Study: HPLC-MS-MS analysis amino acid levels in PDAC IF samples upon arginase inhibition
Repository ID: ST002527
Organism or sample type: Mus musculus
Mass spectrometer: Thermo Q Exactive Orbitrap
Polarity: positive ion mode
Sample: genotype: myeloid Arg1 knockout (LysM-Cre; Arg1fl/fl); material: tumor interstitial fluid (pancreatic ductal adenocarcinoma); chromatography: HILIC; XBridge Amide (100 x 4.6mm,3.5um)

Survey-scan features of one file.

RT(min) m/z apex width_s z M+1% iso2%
3.69 420.2863 1.2e5 12 - - -
3.69 396.3310 1.1e5 14 - - -
3.69 441.3546 1.1e5 10 - - -
3.69 159.0803 1.1e5 14 - - -
3.69 298.2736 9.6e4 18 - - -
3.69 446.2167 8.7e4 12 - - -
3.71 434.3830 7.1e5 11 1 19 -
3.71 254.2112 6.0e5 12 1 16 -
3.71 267.1225 5.6e5 12 1 16 -
3.71 295.0128 4.8e5 11 1 14 -
3.71 427.3022 4.0e5 11 - - -
3.71 121.0646 2.9e5 12 - - -
3.71 432.3670 2.9e5 10 - - -
3.71 320.0654 2.4e5 10 - - -
3.71 149.0960 2.4e5 12 - - -
3.71 298.0834 2.3e5 10 - - -
3.71 279.0389 2.3e5 12 - - -
3.71 384.7717 2.2e5 12 2 63 -
3.71 225.1958 2.0e5 11 - - -
3.71 405.3202 2.0e5 11 - - -
3.71 308.2212 1.9e5 12 - - -
3.71 105.0699 1.6e5 8 - - -
3.71 105.0695 1.6e5 11 - - -
3.71 406.2712 1.5e5 15 - - -
3.71 484.3830 1.3e5 14 - - -
3.71 348.2739 1.3e5 14 - - -
3.71 281.1016 1.1e5 11 - - -
3.71 239.2003 1.0e5 7 - - -
3.71 429.1901 1.0e5 14 - - -
3.71 461.2866 9.6e4 12 - - -
3.71 388.3414 8.8e4 17 - - -
3.71 283.1442 7.1e4 10 - - -
3.74 443.2764 5.9e5 10 1 26 -
3.74 356.3519 3.5e5 21 - - -
3.74 455.3128 1.4e5 11 - - -
3.74 163.0752 1.4e5 25 - - -
3.74 192.1381 1.2e5 11 - - -
3.74 183.1742 1.1e5 12 - - -
3.74 261.1096 1.0e5 8 - - -
3.74 411.2863 9.8e4 8 - - -
3.74 313.2366 6.3e4 10 - - -
3.76 308.2094 8.2e5 10 1 14 -
3.76 229.1798 7.0e5 11 - - -
3.76 175.1480 5.5e5 11 1 16 -
3.76 413.3230 5.3e5 10 1 36 -
3.76 429.2966 4.3e5 10 1 29 -
3.76 371.2790 4.2e5 11 - - -
3.76 404.2994 3.3e5 12 - - -
3.76 463.3415 3.3e5 10 2 52 -
3.76 294.1827 2.6e5 10 - - -
3.76 240.1956 2.4e5 11 - - -
3.76 441.3290 2.1e5 11 - - -
3.76 391.3406 2.1e5 11 - - -
3.76 380.3365 1.8e5 25 - - -
3.76 439.3384 1.7e5 10 - - -
3.76 477.3571 1.6e5 12 2 63 -
3.76 109.1011 1.6e5 11 - - -
3.76 394.2702 1.5e5 6 - - -
3.76 406.3519 1.5e5 8 - - -
3.76 312.2643 1.5e5 8 - - -
3.76 469.2189 1.4e5 7 - - -
3.76 158.1538 1.4e5 12 - - -
3.76 398.2954 1.3e5 15 - - -
3.76 343.1875 1.2e5 8 - - -
3.76 457.3270 1.2e5 14 - - -
3.76 485.1929 1.1e5 14 - - -
3.76 165.1636 1.0e5 10 - - -
3.76 292.1670 9.3e4 10 - - -
3.76 316.2841 9.1e4 11 - - -
3.76 414.2842 8.9e4 8 - - -
3.76 334.2585 8.8e4 11 - - -
3.76 210.1850 8.6e4 7 - - -
3.76 473.3082 8.4e4 7 - - -
3.76 464.3580 8.2e4 6 - - -
3.76 299.2217 7.3e4 8 - - -
3.76 264.1935 7.1e4 7 - - -
3.76 141.0909 6.2e4 10 - - -
3.76 129.0909 5.8e4 14 - - -
3.78 469.1615 7.3e5 11 1 29 -
3.78 370.2769 5.3e5 8 - - -
3.78 418.1856 4.6e5 8 1 41 -
3.78 227.2116 4.2e5 10 - - -
3.78 229.1937 3.2e5 11 - - -
3.78 146.1650 2.8e5 10 - - -
3.78 278.2088 2.6e5 12 - - -
3.78 425.2291 2.2e5 12 - - -
3.78 376.1749 2.1e5 8 - - -
3.78 314.2797 2.1e5 12 - - -
3.78 439.1148 1.9e5 7 - - -
3.78 112.8956 1.8e5 15 - - -
3.78 347.2576 1.6e5 7 - - -
3.78 401.1588 1.6e5 8 - - -
3.78 239.1275 1.5e5 12 - - -
3.78 422.3021 1.5e5 7 - - -
3.78 84.0573 1.3e5 229 - - -
3.78 95.0854 1.1e5 10 - - -
3.78 343.2262 1.1e5 8 - - -
3.78 133.1011 9.2e4 28 - - -
3.78 115.0752 8.7e4 20 - - -
3.78 385.2921 8.7e4 6 - - -
